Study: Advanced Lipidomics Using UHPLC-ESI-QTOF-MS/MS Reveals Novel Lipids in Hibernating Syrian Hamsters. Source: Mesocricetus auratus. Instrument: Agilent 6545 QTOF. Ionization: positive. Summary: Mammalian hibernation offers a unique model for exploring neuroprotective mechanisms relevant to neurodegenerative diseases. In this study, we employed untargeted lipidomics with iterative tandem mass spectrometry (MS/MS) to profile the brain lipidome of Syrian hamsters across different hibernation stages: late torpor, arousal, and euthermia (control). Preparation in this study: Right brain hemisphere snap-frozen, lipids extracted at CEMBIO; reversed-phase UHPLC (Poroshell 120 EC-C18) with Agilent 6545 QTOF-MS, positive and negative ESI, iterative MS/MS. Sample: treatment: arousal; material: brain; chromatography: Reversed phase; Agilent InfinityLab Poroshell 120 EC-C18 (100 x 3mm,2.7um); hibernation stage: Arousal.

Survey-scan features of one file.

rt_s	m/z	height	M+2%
565	1516.127	9.4e2	-
565	1011.519	6.0e2	-
566	928.525	3.2e3	-
566	1346.093	2.2e3	49
566	906.536	1.0e3	-
566	510.535	9.5e2	-
566	904.557	8.8e2	-
566	919.034	7.9e2	-
566	1199.359	7.6e2	-
566	991.510	7.3e2	-
566	938.524	6.1e2	-
566	887.549	5.6e2	-
566	914.053	5.3e2	-
567	876.541	4.4e3	-
567	868.548	4.0e3	-
567	825.558	2.2e3	-
567	889.566	2.1e3	-
567	1616.157	1.4e3	56
567	626.340	1.0e3	-
567	971.018	7.7e2	-
567	887.037	5.5e2	-
568	822.561	4.3e3	-
568	877.663	3.0e3	-
568	566.319	2.0e3	-
568	962.566	1.9e3	-
568	892.570	1.3e3	-
568	836.545	1.2e3	-
568	1235.335	9.8e2	-
568	897.539	8.9e2	-
568	917.544	8.3e2	-
568	1161.393	7.1e2	-
568	1558.115	6.6e2	-
568	1161.728	6.4e2	-
568	853.536	5.3e2	-
568	1201.815	5.2e2	-
569	771.577	3.0e3	-
569	946.571	1.9e3	-
569	692.522	1.7e3	-
569	880.550	1.7e3	-
569	1216.356	8.8e2	-
569	518.323	7.1e2	-
569	922.543	7.0e2	-
569	1204.851	6.5e2	-
569	1310.328	6.4e2	-
569	925.531	6.0e2	-
569	1350.306	5.8e2	-
569	972.562	5.7e2	-
569	1299.326	5.5e2	-
569	1182.852	5.3e2	-
570	970.515	3.3e3	-
570	600.325	3.1e3	-
570	1542.645	1.6e3	-
570	869.551	1.3e3	-
570	1256.331	1.2e3	-
570	904.549	9.1e2	-
570	883.520	8.1e2	-
570	878.539	7.2e2	-
570	931.041	6.8e2	-
570	908.539	6.6e2	-
570	1277.329	6.1e2	-
570	972.537	6.1e2	-
571	803.562	2.4e3	-
571	1528.131	1.2e3	74
571	884.533	1.1e3	-
571	886.547	1.0e3	-
571	1550.126	8.1e2	-
571	759.002	6.8e2	-
571	905.527	6.5e2	-
573	757.621	4.8e3	28
573	918.669	3.1e3	-
573	834.523	1.3e3	-
573	882.596	1.1e3	-
573	826.605	1.1e3	-
573	949.545	8.5e2	-
573	922.528	8.3e2	-
573	907.536	7.3e2	-
573	1044.566	6.7e2	-
573	1012.510	6.0e2	-
573	780.607	6.0e2	-
573	898.037	5.8e2	-
574	753.564	2.0e3	-
574	971.518	1.9e3	-
574	779.603	5.6e2	-
575	748.525	1.6e3	-
575	1547.178	8.0e2	-
575	754.616	6.3e2	-
575	1078.510	5.5e2	-
575	1487.120	5.5e2	-
575	964.527	5.4e2	-
576	737.538	3.1e3	-
576	759.523	1.3e3	-
576	920.676	6.4e2	-
576	1052.517	5.5e2	-
576	990.515	5.4e2	-
577	765.579	3.3e3	-
577	812.540	3.0e3	-
577	701.409	1.7e3	-
577	1574.112	8.8e2	52
577	770.507	8.3e2	-
577	802.565	7.5e2	-
577	882.519	6.2e2	-
577	687.493	5.6e2	-
578	1552.129	2.9e3	54
578	708.511	1.4e3	-
578	804.621	1.2e3	-
578	749.532	1.2e3	-
578	570.545	9.3e2	-
578	1596.094	7.4e2	-
578	682.540	5.8e2	-
579	810.044	1.1e3	-
579	796.077	8.1e2	-
579	945.519	6.7e2	-
579	904.017	6.6e2	-
580	736.542	1.0e3	-
580	1016.517	6.9e2	-
580	864.624	5.7e2	-
581	746.613	2.9e3	-
581	918.521	2.8e3	25
581	1584.097	1.2e3	62
581	798.599	7.2e2	-
581	894.476	6.4e2	-
581	397.304	5.9e2	-
581	1578.144	5.9e2	-
581	1106.469	5.3e2	-
581	1650.044	5.2e2	-
582	878.506	1.8e3	-
582	823.646	1.5e3	-
582	876.510	9.8e2	-
582	784.652	8.5e2	-
582	1606.080	5.9e2	-
582	926.785	5.6e2	-
583	782.650	3.9e3	-
583	804.666	2.6e3	-
583	1024.465	1.8e3	29
583	924.581	1.5e3	-
583	830.512	1.3e3	-
583	944.516	1.1e3	-
583	893.559	1.1e3	-
583	921.497	8.6e2	-
583	821.590	8.0e2	-
583	727.582	6.1e2	-
584	800.660	4.2e3	17
584	429.289	3.8e3	-
584	457.321	2.9e3	-
584	838.545	2.3e3	-
584	934.507	7.4e2	-
584	433.284	5.9e2	-
584	586.456	5.3e2	-
585	443.305	4.0e3	-
585	423.336	3.6e3	-
585	950.596	2.8e3	23
585	415.274	1.3e3	-
585	287.208	1.0e3	-
585	741.600	9.6e2	-
585	906.634	6.6e2	-
586	817.573	2.6e3	-
586	437.352	1.9e3	-
586	598.588	1.4e3	-
586	888.621	6.2e2	-
586	427.388	6.2e2	-
586	996.530	5.9e2	-
586	383.269	5.6e2	-
587	738.542	2.6e3	-
587	732.592	1.9e3	-
587	769.627	1.2e3	-
587	891.587	1.1e3	-
587	1032.599	7.4e2	-
587	844.505	7.0e2	-
587	515.347	7.0e2	-
588	776.590	3.1e3	18
588	916.581	1.1e3	-
588	102.092	9.8e2	-
588	558.425	8.0e2	-
588	835.527	6.7e2	-
589	762.503	2.3e3	-
589	839.552	1.1e3	-
589	621.519	7.2e2	-
589	629.503	5.2e2	-
590	848.559	9.8e2	-
591	917.567	8.5e2	-
591	856.506	8.3e2	-
591	813.673	8.2e2	-
591	250.143	7.1e2	-
591	754.618	6.8e2	-
592	1020.528	9.0e2	-
592	568.335	7.4e2	-
592	874.572	7.2e2	-
592	862.547	6.5e2	-
592	465.388	6.0e2	-
592	361.223	5.3e2	-
593	914.585	2.1e3	-
593	940.580	8.2e2	-
593	152.143	6.7e2	-
593	184.073	5.7e2	-
593	258.181	5.3e2	-
594	978.540	6.4e2	-
595	206.913	5.3e2	-
596	781.599	1.1e3	-
597	772.524	1.3e3	-
597	740.603	9.2e2	-
597	659.513	6.6e2	-
597	409.372	6.2e2	-
597	816.663	5.9e2	-
597	252.123	5.6e2	-
597	241.040	5.5e2	-
598	537.535	1.6e3	-
598	794.508	6.7e2	-
599	780.595	1.9e3	-
599	748.526	1.1e3	-
599	148.954	7.6e2	-
599	854.637	6.5e2	-
599	770.507	5.5e2	-
600	726.543	4.8e3	-
600	758.614	1.3e3	-
600	114.110	8.7e2	-
600	601.472	8.1e2	-
600	269.035	5.4e2	-
600	324.229	5.3e2	-
601	595.588	4.0e3	-
601	164.924	9.9e2	-
601	172.096	7.0e2	-
601	538.539	6.7e2	-
601	210.112	6.2e2	-
602	151.120	5.8e2	-
603	550.628	3.6e3	11
603	756.611	1.2e3	-
603	576.470	1.2e3	-
603	170.998	6.9e2	-
604	870.519	2.0e3	-
604	596.591	1.8e3	-
604	858.598	1.0e3	-
604	828.503	8.8e2	-
604	658.538	7.0e2	-
604	357.147	6.1e2	-
604	226.988	5.9e2	-
604	389.397	5.3e2	-
605	553.369	1.1e3	-
605	130.086	6.0e2	-
605	603.532	5.9e2	-
605	166.086	5.2e2	-
606	976.465	1.5e3	-
606	830.506	1.3e3	-
607	896.519	1.1e3	-
607	684.203	9.4e2	44
607	208.133	7.2e2	-
607	699.564	6.5e2	-
607	762.644	6.0e2	-
608	782.507	7.3e2	-
608	338.255	7.1e2	-
608	539.514	6.9e2	-
608	761.531	6.4e2	-
608	873.494	6.3e2	-
608	132.102	6.1e2	-
608	211.144	5.5e2	-
609	1534.079	6.4e2	-
609	795.612	6.2e2	-
609	457.410	5.4e2	-
609	465.331	5.2e2	-
610	894.669	3.7e3	21
610	457.321	3.7e3	-
610	895.523	1.9e3	-
610	599.460	1.5e3	-
610	773.624	1.5e3	-
610	1512.099	1.2e3	55
610	820.643	1.1e3	-
610	910.509	1.1e3	-
610	162.113	8.9e2	-
610	772.624	5.5e2	-
611	738.544	3.3e3	23
611	755.608	2.5e3	-
611	437.352	2.3e3	-
611	784.665	1.8e3	-
611	777.647	1.7e3	-
611	714.543	1.6e3	-
611	806.642	1.5e3	-
611	534.524	1.0e3	-
611	760.527	9.8e2	-
611	605.455	8.1e2	-
611	1580.059	6.7e2	-
611	992.517	6.6e2	-
612	1536.096	1.9e3	53
612	920.515	1.5e3	-
612	852.510	1.2e3	-
612	897.497	1.1e3	-
612	552.535	1.0e3	-
612	806.506	9.9e2	-
612	1082.467	8.6e2	-
612	1558.080	8.5e2	-
612	870.477	7.5e2	-
612	1602.044	6.7e2	-
612	515.347	6.4e2	-
612	728.582	6.1e2	-
612	976.522	6.1e2	-
612	838.689	5.9e2	-
612	979.497	5.7e2	-
612	175.118	5.5e2	-
612	797.601	5.3e2	-
613	894.520	3.5e3	-
613	792.671	2.9e3	16
613	1000.464	2.3e3	23
613	854.506	2.2e3	-
613	415.274	1.7e3	-
613	891.641	1.5e3	-
613	792.620	1.1e3	-
613	727.582	8.2e2	-
613	627.534	8.0e2	-
613	864.624	7.5e2	-
613	471.323	7.0e2	-
613	319.283	6.3e2	-
613	258.181	6.1e2	-
613	729.526	5.7e2	-
614	785.669	1.2e3	-
614	226.134	8.6e2	-
614	908.585	7.0e2	-
614	462.289	6.3e2	-
615	934.601	2.9e3	22
615	798.540	1.3e3	-
615	624.603	8.9e2	-
615	1016.605	7.2e2	-
615	251.185	6.1e2	-
615	559.433	5.3e2	-
616	890.638	2.6e3	-
616	892.645	7.1e2	-
616	383.329	6.1e2	-
617	767.604	6.2e2	-
617	501.383	5.4e2	-
618	774.541	2.3e3	-
618	796.522	1.1e3	-
618	814.623	1.1e3	-
618	820.521	5.7e2	-
618	126.127	5.5e2	-
620	192.138	6.4e2	-
620	337.147	5.3e2	-
621	242.977	6.6e2	-
621	252.123	6.2e2	-
621	802.576	5.5e2	-
622	813.619	3.7e3	-
623	747.627	6.1e2	-
623	110.084	5.5e2	-
625	232.930	6.3e2	-
625	202.180	5.3e2	-
626	795.572	3.0e3	-
626	300.289	5.8e2	-
626	165.137	5.6e2	-
626	765.567	5.3e2	-
627	367.270	7.4e2	-
629	842.587	5.6e2	-
630	285.229	3.4e3	-
630	176.139	9.1e2	-
630	819.609	8.0e2	-
630	714.586	7.3e2	-
630	759.635	6.5e2	-
631	188.968	1.4e3	-
631	211.144	6.3e2	-
631	659.513	5.5e2	-
632	164.924	1.0e3	-
633	818.604	1.1e3	-
634	170.998	6.4e2	-
635	803.679	2.6e3	-
635	824.657	1.6e3	-
635	124.076	5.3e2	-
636	178.125	1.3e3	-
636	926.596	1.2e3	-
636	130.086	7.0e2	-
636	551.503	6.0e2	-
636	226.988	5.7e2	-
637	337.198	5.6e2	-
638	802.676	4.5e3	-
638	198.993	1.3e3	-
638	850.673	1.2e3	-
639	764.598	9.5e2	-
639	206.913	8.6e2	-
639	952.612	7.1e2	-
640	230.957	9.8e2	-
640	742.618	7.8e2	-
640	726.542	6.7e2	-
640	228.984	5.6e2	-
641	828.692	2.5e3	17
641	148.954	1.0e3	-
641	178.130	7.5e2	-
641	848.617	6.6e2	-
642	190.942	2.5e3	-
642	820.618	1.3e3	-
642	202.962	6.2e2	-
643	400.291	6.4e2	-
643	766.571	6.3e2	-
643	157.140	5.9e2	-
644	636.603	1.7e3	17
644	792.557	8.3e2	-
644	345.232	5.6e2	-
646	122.054	5.7e2	-
647	165.055	9.1e2	-
647	821.621	6.7e2	-
648	106.966	1.8e3	-
648	103.955	7.5e2	-
648	338.255	6.5e2	-
648	566.428	6.3e2	-
648	881.500	5.2e2	-
649	878.525	1.2e3	-
649	797.586	1.1e3	-
